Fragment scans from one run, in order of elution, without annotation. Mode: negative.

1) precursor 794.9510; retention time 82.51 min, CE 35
242.8245 2; 409.6784 3; 439.4319 1; 465.4891 2; 506.3842 1; 538.1652 7; 653.1259 1; 700.0623 2; 701.5983 4; 709.0554 6; 730.9432 100; 748.5295 24; 750.7061 5; 751.3987 1; 757.2564 1; 775.1577 6; 777.1769 1

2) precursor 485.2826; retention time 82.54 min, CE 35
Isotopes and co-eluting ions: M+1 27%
280.1381 46; 281.2570 5; 372.3111 3; 386.1602 5; 413.2021 7; 414.3524 2; 421.4048 42; 422.4558 10; 427.2318 6; 428.3382 26; 429.2893 38; 430.3117 6; 455.4189 7; 456.2075 1; 467.3599 3; 469.3138 100; 470.3363 60; 471.3985 7

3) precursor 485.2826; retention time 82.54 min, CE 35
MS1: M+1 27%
265.2441 3; 280.1381 33; 281.2273 25; 387.2957 3; 413.3399 3; 414.3397 6; 421.4938 15; 422.4288 37; 423.3857 8; 428.2626 17; 429.3170 36; 430.2931 26; 456.3531 6; 468.2950 3; 469.5141 43; 470.3427 100; 471.3575 42; 472.3884 4

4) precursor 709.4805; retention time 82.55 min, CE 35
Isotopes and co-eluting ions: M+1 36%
279.2030 100; 280.2676 38; 415.2932 1; 429.5063 3; 445.2429 2; 447.2613 16; 448.2859 5; 514.0523 2; 597.2307 1; 625.0899 1; 626.0609 2; 664.0471 1; 665.9808 2; 674.1451 2; 676.2983 1; 690.1725 2; 691.1054 5; 692.1780 3

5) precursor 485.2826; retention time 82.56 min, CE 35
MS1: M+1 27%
280.1189 14; 281.2938 26; 282.2979 17; 415.4806 4; 423.4538 38; 424.2740 5; 429.3286 12; 430.3803 28; 431.3925 29; 432.4424 6; 441.1627 7; 443.4088 9; 446.8428 4; 468.8734 5; 469.5001 12; 470.4590 27; 471.3446 100; 472.3369 59

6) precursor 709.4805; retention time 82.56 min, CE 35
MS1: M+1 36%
279.2954 100; 281.3411 48; 323.1932 10; 431.4448 11; 448.3522 12; 449.4676 15; 509.3563 11; 605.0471 13; 610.7990 14; 619.4254 12; 627.2330 15; 650.5144 17; 665.2263 12; 667.2829 11; 677.4868 25; 691.2122 11; 693.3123 16; 694.2571 14

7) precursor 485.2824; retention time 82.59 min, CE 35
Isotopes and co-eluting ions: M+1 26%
280.1295 43; 281.1945 5; 372.3025 2; 386.2271 3; 413.2566 7; 414.2822 2; 421.3780 47; 422.4628 10; 427.2252 6; 428.2857 28; 429.3194 34; 430.2379 6; 455.2432 6; 456.3758 1; 467.4402 3; 469.3509 100; 470.3108 54; 471.3651 7

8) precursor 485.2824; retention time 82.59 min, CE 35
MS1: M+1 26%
280.1570 42; 281.1713 25; 372.1702 3; 386.2330 3; 413.3256 5; 414.4234 5; 421.4150 25; 422.4598 36; 423.4227 5; 428.4890 26; 429.3195 33; 430.3778 26; 455.2856 3; 456.3040 4; 469.3126 54; 470.3087 100; 471.3215 48; 472.4178 4

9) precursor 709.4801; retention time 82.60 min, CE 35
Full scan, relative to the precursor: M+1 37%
279.2845 100; 447.2259 15; 448.3785 3; 625.3431 1; 627.2004 1; 664.2805 2; 690.9620 1; 691.9874 2

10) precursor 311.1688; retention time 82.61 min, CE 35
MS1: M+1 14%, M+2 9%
170.0394 4; 170.9275 2; 183.0078 100; 184.1125 9; 196.9484 3; 198.0363 9; 211.0346 1; 225.1227 3; 239.0708 4; 247.1781 3; 249.2972 7; 267.2303 7; 283.3423 3; 293.1377 25

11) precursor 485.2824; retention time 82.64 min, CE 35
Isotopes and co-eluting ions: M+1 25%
280.2095 39; 281.2808 27; 414.2003 5; 421.3514 20; 422.4445 46; 423.5039 6; 427.2687 3; 428.3709 20; 429.3429 33; 430.2478 23; 431.3186 3; 455.4424 4; 456.3842 5; 468.5554 5; 469.5094 41; 470.3783 100; 471.2732 52; 472.3605 5

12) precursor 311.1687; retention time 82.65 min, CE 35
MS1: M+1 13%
170.0763 8; 183.0216 100; 184.0822 12; 196.9598 5; 198.0497 10; 211.1821 2; 212.0592 2; 225.2144 2; 239.1031 5; 249.2667 5; 253.2437 4; 266.1189 2; 267.2501 12; 269.1235 2; 282.2525 1; 291.0544 3; 293.3435 31; 295.1622 1

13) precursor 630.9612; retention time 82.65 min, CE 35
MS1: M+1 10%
330.7608 21; 331.3926 21; 369.1572 37; 381.2743 79; 389.3069 20; 485.3187 25; 496.7680 24; 500.2838 21; 510.0740 24; 528.2599 25; 535.4151 36; 563.3369 19; 565.1802 19; 584.0610 27; 586.4943 28; 587.2686 34; 612.6090 100; 613.5900 26

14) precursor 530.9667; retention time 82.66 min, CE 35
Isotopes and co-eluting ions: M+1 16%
168.9761 24; 219.0763 17; 281.0567 75; 312.3304 19; 331.0515 37; 381.1840 43; 434.1496 43; 443.3345 19; 457.9670 26; 469.2564 15; 486.7000 100; 487.5493 24; 494.2957 15; 495.3126 33; 496.2690 19; 511.0629 24; 512.3361 54; 513.5093 31

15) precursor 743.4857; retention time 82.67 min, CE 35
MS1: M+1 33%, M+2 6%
278.2436 1; 279.2086 1; 280.2729 2; 414.2044 1; 415.3900 2; 484.5319 3; 507.3643 4; 508.2576 36; 509.3988 14; 591.2182 2; 607.6595 2; 681.0229 100; 681.9997 2; 701.0352 2; 711.5303 1; 724.9032 5; 726.6490 6; 727.3347 2

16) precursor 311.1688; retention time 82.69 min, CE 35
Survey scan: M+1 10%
170.0482 5; 171.0911 2; 183.0158 100; 184.0681 7; 197.0672 4; 198.0325 10; 225.0733 3; 239.1478 4; 247.2946 8; 249.2306 7; 253.1912 2; 255.1816 1; 267.2899 8; 269.1949 3; 283.1514 2; 291.1670 2; 293.2407 22

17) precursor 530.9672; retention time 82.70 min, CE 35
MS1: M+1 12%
243.0554 33; 268.9442 35; 280.9374 85; 297.0643 27; 331.0311 100; 380.9836 53; 445.4233 30; 467.9849 32; 471.1911 42; 473.1362 29; 485.2513 51; 486.1497 45; 487.0025 31; 491.1798 33; 494.7758 46; 501.2037 46; 512.5204 34; 513.2651 50

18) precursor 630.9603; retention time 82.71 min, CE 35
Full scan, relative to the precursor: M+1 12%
218.9850 36; 281.1137 81; 330.9935 55; 381.1660 100; 431.0698 49; 433.7383 22; 461.4619 50; 485.5906 80; 511.1198 29; 563.2225 31; 567.4173 28; 577.5978 26; 582.2946 40; 584.5090 46; 585.6647 59; 587.2953 77; 612.9342 65; 613.5851 43

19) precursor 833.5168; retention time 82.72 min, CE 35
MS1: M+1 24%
297.1187 47; 461.0863 47; 527.4020 48; 553.7172 20; 571.3447 28; 648.8359 39; 705.2295 16; 729.4841 26; 737.0493 20; 745.7297 26; 775.7172 32; 787.5399 100; 788.9067 15; 790.4482 43; 802.9157 15; 805.1574 17; 812.9472 50; 815.9385 21

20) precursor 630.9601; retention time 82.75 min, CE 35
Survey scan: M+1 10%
280.9885 50; 319.0356 24; 330.9519 30; 381.1917 55; 431.0153 41; 485.3490 89; 491.3729 17; 496.9357 18; 505.4971 13; 546.5366 11; 572.5253 23; 581.5137 11; 584.1684 19; 585.3844 35; 587.5216 100; 590.9963 15; 613.0966 48; 613.8118 33

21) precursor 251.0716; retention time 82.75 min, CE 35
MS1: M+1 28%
117.0543 18; 124.9178 5; 145.0435 9; 145.9743 9; 148.9113 21; 154.9243 5; 194.0657 20; 195.2182 5; 207.2634 100; 208.0706 50; 220.1704 13; 222.1431 31; 223.0667 21; 233.1345 29; 235.0661 24

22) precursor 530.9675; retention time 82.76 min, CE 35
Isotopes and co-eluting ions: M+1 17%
168.9788 20; 269.1328 21; 280.9684 83; 331.0510 100; 381.1586 66; 417.5124 31; 457.1245 23; 473.7383 25; 484.3218 37; 484.9548 27; 486.2978 45; 487.1735 32; 491.3752 30; 494.2928 32; 495.9265 89; 496.7921 27; 512.2329 64; 513.3339 92

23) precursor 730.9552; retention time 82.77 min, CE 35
331.0876 33; 381.0905 43; 396.3146 26; 415.4910 21; 420.2776 23; 485.9000 64; 531.2859 39; 563.0672 26; 613.5895 23; 614.7656 21; 630.9900 22; 643.5453 23; 654.5963 29; 671.0046 46; 688.7367 54; 710.9997 54; 712.2357 87; 713.4692 100

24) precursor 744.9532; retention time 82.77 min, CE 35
226.9070 1; 253.1941 2; 255.3031 6; 256.1794 4; 279.3107 15; 280.3253 10; 413.3300 2; 483.7859 1; 484.4937 2; 487.4052 2; 490.5394 1; 503.0316 1; 507.2983 49; 508.2986 100; 509.2965 4; 681.0098 43; 699.5355 1; 716.1108 1

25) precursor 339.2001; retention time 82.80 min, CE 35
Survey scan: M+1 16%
170.0657 6; 182.9463 100; 183.9891 11; 197.1259 5; 211.0493 2; 225.1617 4; 239.0948 6; 254.3022 2; 267.3038 1; 279.2802 1; 281.3499 1; 293.1265 2; 295.3509 8; 298.7901 1; 318.9366 1; 320.7364 5

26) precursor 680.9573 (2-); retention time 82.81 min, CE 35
279.1429 24; 281.1385 100; 284.9519 37; 341.1644 40; 346.8796 56; 381.0226 75; 431.1210 43; 518.2886 31; 551.4408 35; 557.2808 37; 575.2267 34; 578.4149 30; 603.2466 82; 615.3524 39; 634.9382 39; 639.7646 45; 645.0989 44; 663.2428 34

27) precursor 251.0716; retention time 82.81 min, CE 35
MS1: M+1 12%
127.1133 12; 151.9617 7; 163.0195 6; 167.1171 14; 169.0968 13; 171.1368 7; 177.1836 17; 189.2319 6; 193.1595 45; 207.0347 77; 207.9206 17; 208.8081 7; 223.1258 100; 231.0314 9; 233.0641 89; 233.7921 13; 235.1199 42

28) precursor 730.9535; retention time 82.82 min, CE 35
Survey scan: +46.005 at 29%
279.3075 50; 281.1540 44; 307.2426 81; 309.3309 92; 319.2408 44; 367.1567 78; 388.3751 48; 389.2595 78; 395.7309 46; 604.2271 46; 646.6249 55; 662.8753 56; 684.9622 100; 687.4526 46; 710.8080 67; 711.4933 45; 713.3148 47; 714.3774 45

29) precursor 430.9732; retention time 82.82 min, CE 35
168.9935 32; 231.2287 16; 280.9721 26; 311.3200 13; 335.1618 15; 339.2219 14; 357.0050 22; 368.4216 13; 370.0531 28; 371.3673 13; 384.4533 33; 386.7161 17; 387.3760 48; 401.3814 19; 403.3691 12; 412.2563 100; 413.1511 86; 415.2703 25

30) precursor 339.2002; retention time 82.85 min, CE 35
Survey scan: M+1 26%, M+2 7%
169.8630 7; 183.0569 100; 184.0711 13; 197.0231 3; 225.1564 2; 226.0174 2; 239.1589 4; 240.0862 3; 253.2492 1; 255.2347 1; 267.0798 1; 275.2829 3; 277.0582 1; 282.1458 2; 295.0499 8; 319.1974 1; 321.2679 22; 323.3241 3

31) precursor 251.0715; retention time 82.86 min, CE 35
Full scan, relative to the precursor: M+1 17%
137.1151 7; 148.9846 5; 151.0073 4; 157.8918 18; 169.1137 4; 192.9525 25; 205.2556 18; 206.9345 100; 208.1082 19; 209.0806 17; 214.8371 12; 222.0496 28; 223.1863 35; 231.1858 24; 231.9557 10

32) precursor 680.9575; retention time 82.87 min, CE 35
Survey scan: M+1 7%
275.2009 52; 281.0443 100; 318.9987 44; 326.2855 25; 328.1329 17; 331.0944 29; 381.1098 61; 480.9802 19; 589.5284 17; 601.3345 20; 603.2879 19; 618.9125 54; 636.2039 97; 637.8865 30; 643.2514 21; 652.6335 22; 661.1817 42; 662.6308 34

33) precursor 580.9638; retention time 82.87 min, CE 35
281.0182 23; 319.1221 36; 330.9114 100; 381.2644 14; 489.1682 19; 493.7570 17; 501.2818 10; 507.4659 14; 512.4630 18; 518.4337 10; 520.8743 13; 523.3185 11; 534.2903 17; 535.2334 15; 536.3242 16; 537.4179 32; 561.2386 19; 562.7971 41

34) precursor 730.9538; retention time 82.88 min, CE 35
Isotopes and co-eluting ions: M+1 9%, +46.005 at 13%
279.1014 34; 281.1105 100; 331.0824 35; 449.4282 57; 458.4307 39; 485.3319 53; 496.4388 36; 548.9890 36; 652.0610 26; 670.2822 24; 671.8384 55; 684.5667 100; 692.2300 31; 694.0065 75; 698.7274 51; 700.8664 34; 710.9853 32; 712.3621 27

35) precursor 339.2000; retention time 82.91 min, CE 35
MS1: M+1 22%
170.0709 8; 182.9479 100; 184.0222 7; 197.0985 4; 198.1877 2; 225.1060 2; 226.1437 2; 239.0725 5; 241.2559 2; 253.1196 2; 266.9082 1; 270.9999 1; 277.2740 2; 294.0677 2; 295.2829 9; 318.8137 2; 321.3687 31; 323.2104 2

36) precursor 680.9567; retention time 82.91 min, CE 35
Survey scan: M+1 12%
281.0908 68; 331.0873 53; 338.0107 21; 369.0743 58; 481.0613 21; 517.3459 37; 531.1616 28; 537.5380 31; 553.6217 31; 575.7659 23; 617.2554 43; 620.4207 39; 621.7078 50; 634.9326 29; 636.3065 65; 641.1440 26; 663.0045 100; 663.6933 24

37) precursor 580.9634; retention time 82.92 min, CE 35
267.2804 32; 281.0866 100; 330.9777 56; 381.0938 31; 445.1851 24; 454.6855 29; 469.3494 17; 496.4987 26; 513.7546 21; 521.1818 21; 534.6140 36; 535.7009 26; 536.6774 21; 537.4690 24; 547.6763 20; 553.4741 29; 562.2791 70; 563.5015 32

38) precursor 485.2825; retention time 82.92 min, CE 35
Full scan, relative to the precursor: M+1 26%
280.2125 17; 281.1644 21; 282.3115 12; 413.3827 6; 415.1550 4; 422.6949 8; 423.4885 39; 427.2626 5; 429.3459 10; 430.3939 37; 431.3705 24; 441.1930 6; 443.2080 5; 468.4704 7; 469.3952 13; 470.3696 35; 471.3680 100; 472.3956 48

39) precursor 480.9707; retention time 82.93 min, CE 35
152.9155 54; 168.9399 45; 219.0977 28; 225.0601 26; 228.0076 22; 245.0841 22; 281.1211 98; 330.8457 77; 365.4160 23; 381.1785 22; 419.3033 30; 422.6963 22; 435.4574 100; 436.4585 37; 437.2967 92; 441.2070 22; 462.4605 46; 464.9316 34

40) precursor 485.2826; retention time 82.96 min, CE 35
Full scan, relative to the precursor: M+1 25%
280.2046 50; 281.2097 5; 365.4348 1; 372.1335 2; 386.3579 4; 413.3570 6; 414.3712 3; 421.3842 48; 422.4616 13; 427.3667 7; 428.2898 21; 429.3012 37; 430.3121 8; 455.3329 7; 467.3253 2; 469.2950 100; 470.3540 67; 471.3680 11

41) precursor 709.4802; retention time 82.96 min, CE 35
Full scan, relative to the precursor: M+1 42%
279.2458 100; 280.2969 49; 447.3498 22; 448.3014 3; 615.7609 1; 623.7900 2; 664.4318 1; 680.5253 2; 691.2156 3; 692.1459 2

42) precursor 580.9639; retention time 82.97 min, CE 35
169.0279 22; 269.0397 33; 281.1699 84; 319.1042 27; 331.1704 23; 381.2871 84; 501.3571 33; 517.3240 35; 519.3968 24; 521.6121 25; 522.5400 25; 534.0988 100; 534.8406 66; 536.3574 36; 560.9846 32; 562.2286 48; 563.4182 62; 564.7945 27

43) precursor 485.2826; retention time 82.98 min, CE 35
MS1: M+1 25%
280.2502 19; 281.1058 19; 282.1946 9; 421.9655 8; 423.3930 33; 424.4574 6; 429.1369 20; 430.3232 15; 431.3813 18; 435.2675 4; 441.1815 11; 456.1997 5; 457.4073 3; 468.4345 4; 469.3650 7; 470.3112 40; 471.3226 100; 472.3873 45

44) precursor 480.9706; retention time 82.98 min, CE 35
158.8287 10; 169.0402 19; 219.1436 14; 231.0405 27; 245.0444 54; 281.0802 75; 307.0458 25; 331.0513 61; 393.4555 23; 404.9861 17; 418.2656 15; 419.5135 31; 423.7386 18; 435.6644 13; 437.4348 51; 462.4221 57; 463.3603 100; 466.3112 17

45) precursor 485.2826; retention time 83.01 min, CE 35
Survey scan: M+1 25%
265.0952 1; 280.1120 47; 281.1669 5; 372.3190 3; 386.1967 4; 413.3298 6; 414.4015 2; 421.3777 48; 422.4299 13; 427.2320 7; 428.3208 24; 429.3122 36; 430.3167 7; 455.3310 5; 467.2816 5; 469.3304 100; 470.3421 60; 471.3793 8

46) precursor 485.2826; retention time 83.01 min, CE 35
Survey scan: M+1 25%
280.1841 25; 281.1567 24; 386.2158 3; 413.3258 4; 414.3647 4; 421.3899 12; 422.4156 44; 423.3946 4; 428.3623 14; 429.3079 35; 430.3708 23; 442.2065 3; 455.3234 5; 456.3839 6; 469.4741 37; 470.3874 100; 471.3642 41; 472.3445 3

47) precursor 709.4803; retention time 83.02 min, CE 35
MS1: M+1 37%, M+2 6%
279.2971 100; 280.2751 25; 410.2700 2; 429.3461 1; 447.2047 9; 448.2064 3; 664.4976 2; 686.7285 2; 691.6826 2

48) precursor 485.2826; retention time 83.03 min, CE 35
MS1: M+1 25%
280.2187 7; 281.2045 14; 282.1235 13; 422.4348 12; 423.3550 42; 428.0952 4; 429.3355 19; 430.2244 34; 431.3137 16; 441.3135 10; 443.0759 5; 456.3231 4; 457.4004 5; 466.9778 9; 469.5399 11; 470.3657 24; 471.4297 100; 472.4343 35

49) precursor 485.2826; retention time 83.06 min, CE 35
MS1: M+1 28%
280.1782 47; 281.1779 5; 372.3068 2; 386.3049 3; 413.3188 7; 414.2797 3; 421.3534 44; 422.4614 10; 427.3181 6; 428.2634 23; 429.2742 37; 430.4277 6; 455.3218 7; 456.3841 2; 467.3932 4; 469.2886 100; 470.3641 64; 471.4615 8

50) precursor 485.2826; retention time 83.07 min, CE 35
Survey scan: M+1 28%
280.1538 46; 281.2585 21; 413.4227 5; 414.3420 3; 421.3518 19; 422.4322 41; 423.3909 7; 427.2674 5; 428.2462 23; 429.3580 42; 430.3331 23; 431.2674 4; 455.3640 6; 456.3983 4; 469.2135 55; 470.3398 100; 471.2906 41; 472.2881 3

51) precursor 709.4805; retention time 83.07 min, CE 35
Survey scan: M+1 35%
279.2185 100; 280.2582 27; 447.1275 13; 448.1638 6; 563.3800 1; 664.1824 2; 666.3082 4; 690.8775 2; 693.3519 1

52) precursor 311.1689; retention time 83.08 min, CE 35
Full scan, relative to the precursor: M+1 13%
169.9395 3; 183.0125 100; 184.0220 14; 198.1263 6; 199.1753 2; 212.1784 2; 239.1515 8; 247.2582 8; 253.0287 3; 254.2890 3; 265.1589 1; 267.2930 12; 269.2788 2; 281.3080 3; 284.2767 1; 291.1539 2; 293.2121 32; 295.0733 1

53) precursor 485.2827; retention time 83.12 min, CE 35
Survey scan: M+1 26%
280.1479 37; 281.1392 25; 386.3297 3; 387.3884 3; 413.2658 3; 414.4154 6; 421.4052 16; 422.4290 40; 427.2541 3; 428.2642 14; 429.2384 34; 430.3079 26; 456.4049 5; 468.3429 3; 469.4854 46; 470.3579 100; 471.3780 48; 472.3450 5

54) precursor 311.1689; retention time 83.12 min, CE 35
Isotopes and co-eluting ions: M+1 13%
170.0394 6; 183.0010 100; 184.0760 13; 184.9653 1; 197.0701 1; 198.0487 11; 198.9860 1; 239.1210 6; 247.2317 5; 249.2918 4; 251.1639 2; 253.1770 3; 267.3221 12; 269.1745 2; 283.3228 1; 291.2159 2; 293.1786 42; 295.1618 2

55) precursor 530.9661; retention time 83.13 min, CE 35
169.0089 24; 268.9098 11; 281.0965 54; 281.8810 33; 315.2246 13; 331.1422 100; 379.0409 17; 381.2468 34; 415.0567 11; 446.7255 19; 463.2979 21; 466.3723 19; 486.2856 13; 487.5150 20; 494.3449 24; 495.3719 54; 512.6038 71; 513.3660 19

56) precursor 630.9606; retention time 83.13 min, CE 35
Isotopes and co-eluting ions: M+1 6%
281.0671 100; 301.1587 26; 319.1233 42; 331.0300 43; 381.0732 81; 425.2694 24; 431.1654 45; 481.1351 90; 483.2458 21; 485.1976 62; 521.4702 30; 530.7933 24; 584.3538 38; 585.2496 33; 587.2436 37; 607.9195 26; 612.2933 36; 613.7136 74

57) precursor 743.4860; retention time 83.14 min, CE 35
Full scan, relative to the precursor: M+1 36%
253.1248 1; 280.3097 5; 281.3426 1; 412.1194 1; 484.6678 3; 485.5421 1; 507.3002 10; 508.3065 40; 509.3907 24; 633.2938 1; 647.3839 3; 681.0313 100; 682.2010 1; 685.0610 1; 698.9483 3; 701.0447 5; 724.9683 5; 726.6842 3

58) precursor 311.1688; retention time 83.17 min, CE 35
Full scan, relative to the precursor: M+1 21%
170.0742 3; 181.2279 1; 182.9731 100; 184.0787 13; 197.0979 4; 198.1690 11; 225.2580 2; 236.9254 2; 239.2227 6; 241.1930 1; 242.9081 1; 253.2751 2; 255.2640 1; 265.0998 1; 267.2336 8; 291.0316 2; 293.2697 34

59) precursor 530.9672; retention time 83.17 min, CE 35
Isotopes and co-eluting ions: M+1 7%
169.0698 39; 269.1927 70; 277.0695 30; 281.0676 100; 331.0554 41; 383.3119 45; 426.4510 27; 462.2497 31; 470.2137 54; 473.3396 32; 484.2590 61; 485.0805 60; 486.2510 28; 487.5380 48; 494.3650 82; 495.1170 81; 512.6837 55; 513.5670 70

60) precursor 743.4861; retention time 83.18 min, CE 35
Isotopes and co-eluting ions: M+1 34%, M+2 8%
255.2214 4; 280.2954 3; 341.3130 2; 414.0516 2; 486.4868 2; 491.3531 3; 507.2531 16; 508.3892 28; 509.3874 33; 525.4229 2; 677.0483 3; 681.0027 100; 682.1664 2; 687.2563 2; 700.9149 3; 709.1794 2; 725.1313 5; 727.2992 1

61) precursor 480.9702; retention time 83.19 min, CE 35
168.9539 15; 245.1128 23; 259.3150 14; 280.8812 80; 295.2995 12; 323.0257 12; 328.0764 22; 331.0176 76; 417.3681 12; 421.3615 23; 434.2874 15; 435.3672 19; 437.4931 48; 445.4547 15; 462.0595 36; 463.2829 100; 464.4034 24; 479.2730 19

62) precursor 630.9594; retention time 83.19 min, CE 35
213.1568 13; 280.9452 39; 331.0594 24; 381.0706 43; 452.8608 21; 465.2193 13; 471.5771 13; 481.1249 13; 485.4501 100; 486.3737 17; 565.0504 14; 567.3021 24; 573.6464 14; 584.8244 15; 586.8592 16; 611.2242 26; 612.3450 24; 613.1400 26

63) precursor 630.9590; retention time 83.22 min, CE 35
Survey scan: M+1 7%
269.1410 37; 331.1994 37; 356.8316 26; 369.1458 44; 381.0296 33; 430.9865 35; 475.1818 27; 480.7688 25; 485.5690 27; 533.3937 31; 549.4487 21; 551.3516 20; 559.3257 32; 584.2287 73; 587.1052 100; 592.3658 27; 610.7142 45; 612.5143 45

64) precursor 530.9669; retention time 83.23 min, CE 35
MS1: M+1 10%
169.1566 21; 219.2573 22; 269.1389 27; 281.0112 100; 294.1599 33; 299.1556 32; 381.0957 61; 416.2571 29; 434.4395 29; 442.1852 33; 471.4514 33; 479.4622 39; 485.4099 21; 486.6720 30; 487.2966 25; 491.2802 50; 494.4094 48; 513.3134 51

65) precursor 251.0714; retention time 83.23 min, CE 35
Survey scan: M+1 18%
108.9338 20; 120.9694 19; 161.0795 24; 177.8438 15; 179.0790 10; 180.2327 13; 187.0254 14; 191.1122 17; 195.2223 36; 196.1630 22; 205.0154 11; 206.0166 16; 207.1119 71; 222.8399 63; 231.1641 81; 232.9690 91; 233.8342 18; 235.2311 100

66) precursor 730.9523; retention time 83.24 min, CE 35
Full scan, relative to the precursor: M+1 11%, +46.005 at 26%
218.9355 41; 253.2302 25; 269.2776 33; 327.0392 36; 331.0651 26; 380.9882 31; 418.3885 27; 431.2278 35; 481.0859 48; 531.1666 42; 568.2736 25; 667.4274 27; 684.0524 43; 684.6675 62; 686.8664 81; 710.9875 75; 712.4235 100; 713.3880 30

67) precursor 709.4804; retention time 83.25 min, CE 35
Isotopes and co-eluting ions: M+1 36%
211.1940 4; 279.1931 74; 280.3322 100; 281.2910 38; 449.3779 6; 489.8863 4; 511.4019 5; 585.8489 7; 613.4689 6; 617.2780 8; 632.3201 4; 637.3756 11; 643.3124 6; 671.8030 7; 690.9778 6; 692.2443 9; 693.2982 12; 707.7352 8

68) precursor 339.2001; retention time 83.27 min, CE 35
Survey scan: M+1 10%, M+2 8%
170.1374 4; 183.0006 100; 184.1302 9; 197.1382 5; 198.1190 2; 225.1476 4; 226.1777 4; 239.1290 3; 253.1816 2; 255.2798 1; 275.3331 6; 277.1984 1; 281.2697 1; 295.3129 9; 321.2654 27; 323.3952 4

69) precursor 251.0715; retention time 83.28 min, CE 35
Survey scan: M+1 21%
97.0763 16; 183.0364 17; 191.0601 11; 194.1742 21; 207.1890 84; 207.9798 6; 209.0403 15; 220.2254 16; 223.2108 55; 230.9998 53; 233.2338 100; 235.0992 16; 236.0756 6

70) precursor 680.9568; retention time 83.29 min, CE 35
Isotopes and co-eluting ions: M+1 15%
218.9338 40; 269.2396 31; 275.2206 36; 281.0381 93; 331.1588 36; 381.1783 41; 395.3134 69; 430.8757 24; 445.1755 23; 481.2976 26; 603.2905 35; 613.0008 24; 620.8854 35; 636.2015 100; 659.2343 32; 662.1251 83; 662.8171 43; 671.1996 77

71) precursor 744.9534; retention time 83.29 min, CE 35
255.2145 5; 278.2762 4; 279.2271 11; 280.3307 6; 413.2834 2; 414.1811 5; 415.2612 2; 416.2167 2; 466.2469 2; 484.2944 4; 487.3687 2; 507.2363 51; 508.3957 100; 509.4694 3; 681.0247 48; 698.5329 3; 704.8315 2; 726.3986 4

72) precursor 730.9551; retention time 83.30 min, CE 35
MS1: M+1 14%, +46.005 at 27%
218.9090 18; 226.9742 14; 279.1947 32; 281.0862 22; 431.0662 100; 519.3896 13; 531.0770 32; 559.5546 26; 613.0754 33; 617.6125 20; 641.1237 20; 643.0027 24; 657.3780 15; 684.5068 42; 685.5196 21; 700.8681 38; 713.4746 20; 721.2499 16

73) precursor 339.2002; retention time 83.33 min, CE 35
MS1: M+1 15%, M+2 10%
155.9669 1; 170.0148 4; 183.0485 100; 184.0797 12; 197.1297 5; 212.1392 1; 226.1998 3; 239.0624 4; 240.1643 1; 253.1666 2; 254.2856 2; 267.2258 1; 275.3145 6; 295.3412 9; 311.2365 2; 321.2209 30; 322.0051 2; 323.3938 5

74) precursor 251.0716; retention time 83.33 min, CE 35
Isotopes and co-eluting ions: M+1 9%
125.1037 11; 149.1320 12; 150.9711 23; 152.1482 16; 154.0816 34; 179.2264 8; 182.0541 21; 188.0377 11; 189.1100 16; 193.1282 27; 207.2311 98; 208.1976 25; 222.0444 34; 223.2214 84; 230.8779 18; 233.1583 100; 235.0921 74; 236.1496 21

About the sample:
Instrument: LTQ-FT (Thermo Fisher Scientific)
Sample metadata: blank injection
Data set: LC-MS analysis of parsley
